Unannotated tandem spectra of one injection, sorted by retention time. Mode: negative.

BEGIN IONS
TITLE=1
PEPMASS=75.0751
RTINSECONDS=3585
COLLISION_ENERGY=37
72.993 999
71.227 204
END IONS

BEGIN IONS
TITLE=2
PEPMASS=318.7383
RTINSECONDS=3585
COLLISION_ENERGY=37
318.738 999
173.174 71
162.700 69
126.906 253
100.171 68
90.255 75
END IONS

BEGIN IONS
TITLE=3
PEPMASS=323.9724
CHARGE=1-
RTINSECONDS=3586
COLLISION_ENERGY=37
251.952 77
126.905 999
END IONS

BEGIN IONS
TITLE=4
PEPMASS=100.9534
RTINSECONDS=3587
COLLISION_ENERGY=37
84.951 999
57.034 178
END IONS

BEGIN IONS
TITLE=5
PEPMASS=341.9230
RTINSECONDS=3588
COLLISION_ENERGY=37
151.051 43
126.905 999
END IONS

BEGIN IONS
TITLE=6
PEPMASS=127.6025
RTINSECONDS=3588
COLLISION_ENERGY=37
72.546 999
53.858 988
END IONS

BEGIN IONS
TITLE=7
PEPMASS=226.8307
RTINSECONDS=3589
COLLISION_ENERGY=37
226.831 999
217.966 38
178.655 28
161.768 34
138.327 36
99.926 616
95.566 32
80.413 30
72.397 42
END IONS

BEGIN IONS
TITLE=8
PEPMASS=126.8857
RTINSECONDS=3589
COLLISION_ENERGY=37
127.050 6
126.905 999
END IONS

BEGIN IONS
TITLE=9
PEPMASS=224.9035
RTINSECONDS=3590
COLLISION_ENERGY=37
126.905 999
END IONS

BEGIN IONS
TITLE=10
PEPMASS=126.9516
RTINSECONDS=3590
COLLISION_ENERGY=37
127.052 6
126.905 999
END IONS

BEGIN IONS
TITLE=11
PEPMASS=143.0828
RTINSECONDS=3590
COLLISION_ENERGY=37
111.227 241
96.810 240
93.589 216
86.630 249
85.430 219
78.241 240
75.009 999
58.671 228
58.124 224
END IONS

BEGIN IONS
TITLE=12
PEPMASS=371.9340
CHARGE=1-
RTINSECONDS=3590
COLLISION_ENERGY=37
126.905 999
END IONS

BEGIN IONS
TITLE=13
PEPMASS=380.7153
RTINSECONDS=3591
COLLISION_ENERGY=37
380.715 112
126.905 999
END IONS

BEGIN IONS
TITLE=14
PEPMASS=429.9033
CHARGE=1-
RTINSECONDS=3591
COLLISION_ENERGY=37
232.274 234
188.012 281
126.905 999
98.092 252
97.864 220
END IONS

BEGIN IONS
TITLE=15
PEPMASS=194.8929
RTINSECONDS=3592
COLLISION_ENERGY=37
126.905 999
END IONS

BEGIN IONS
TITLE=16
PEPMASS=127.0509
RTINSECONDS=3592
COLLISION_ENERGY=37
127.049 6
126.905 999
END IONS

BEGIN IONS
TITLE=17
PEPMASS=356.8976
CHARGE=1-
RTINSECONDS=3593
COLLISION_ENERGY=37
126.905 999
71.314 64
END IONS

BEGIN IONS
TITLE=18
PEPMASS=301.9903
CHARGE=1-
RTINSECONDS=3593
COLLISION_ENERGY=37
126.905 999
72.115 61
END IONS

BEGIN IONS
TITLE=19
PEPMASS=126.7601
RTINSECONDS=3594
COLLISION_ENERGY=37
126.905 999
END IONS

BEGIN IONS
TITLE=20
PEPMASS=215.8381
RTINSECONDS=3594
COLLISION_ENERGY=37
215.838 999
208.500 23
188.421 24
145.795 24
126.905 463
107.582 23
98.208 21
89.421 26
73.577 36
END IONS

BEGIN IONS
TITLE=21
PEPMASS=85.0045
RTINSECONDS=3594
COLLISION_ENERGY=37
85.005 999
64.241 159
63.787 182
54.769 167
50.813 177
END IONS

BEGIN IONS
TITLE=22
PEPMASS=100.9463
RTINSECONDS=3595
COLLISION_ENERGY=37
100.946 999
84.951 35
END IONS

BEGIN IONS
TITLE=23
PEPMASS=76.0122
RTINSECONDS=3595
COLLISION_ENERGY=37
76.012 999
71.099 776
64.267 107
64.194 93
59.220 101
END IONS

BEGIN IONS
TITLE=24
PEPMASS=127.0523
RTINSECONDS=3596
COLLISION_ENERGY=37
126.905 999
END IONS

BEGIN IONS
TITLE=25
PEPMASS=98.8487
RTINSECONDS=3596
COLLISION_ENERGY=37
82.955 999
END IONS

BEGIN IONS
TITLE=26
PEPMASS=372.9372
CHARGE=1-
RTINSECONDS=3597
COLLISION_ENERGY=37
126.905 999
END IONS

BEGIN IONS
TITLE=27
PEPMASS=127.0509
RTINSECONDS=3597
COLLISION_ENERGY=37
126.905 999
END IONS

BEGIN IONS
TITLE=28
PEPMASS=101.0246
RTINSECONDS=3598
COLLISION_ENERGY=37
84.951 999
END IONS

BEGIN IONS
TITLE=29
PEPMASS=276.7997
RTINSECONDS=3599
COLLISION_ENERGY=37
276.800 864
126.905 999
END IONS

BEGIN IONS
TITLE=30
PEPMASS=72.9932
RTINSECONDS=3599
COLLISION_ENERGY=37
72.993 999
56.031 691
END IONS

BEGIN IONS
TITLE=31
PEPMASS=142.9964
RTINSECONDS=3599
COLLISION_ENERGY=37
120.072 197
118.274 204
113.294 193
91.344 179
77.668 189
75.009 999
75.004 162
67.398 191
END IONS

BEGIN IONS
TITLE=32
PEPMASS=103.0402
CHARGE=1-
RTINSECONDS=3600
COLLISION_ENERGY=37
103.040 65
59.014 999
END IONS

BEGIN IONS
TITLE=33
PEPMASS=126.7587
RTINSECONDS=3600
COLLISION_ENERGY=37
126.905 999
END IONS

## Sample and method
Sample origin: Mus musculus
Acquired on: Thermo Q Exactive Plus Orbitrap
Study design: Primary hepatocytes from GLS2 knockout and wild-type mice were compared after a glutamine-free period and 60 min of glutamine resupply. The aim was to find metabolite features altered by GLS2 loss and to test a retention time prediction model for identifying them.
Genotype: GLS2 knockout
Material: primary hepatocytes
Treatment: 5 mM glutamine resupply after glutamine-free medium
Time: 60 min after glutamine
Sample: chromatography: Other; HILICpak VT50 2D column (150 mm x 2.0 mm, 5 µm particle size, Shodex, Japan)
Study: GLS2KO vs WT mouse hepatocytes
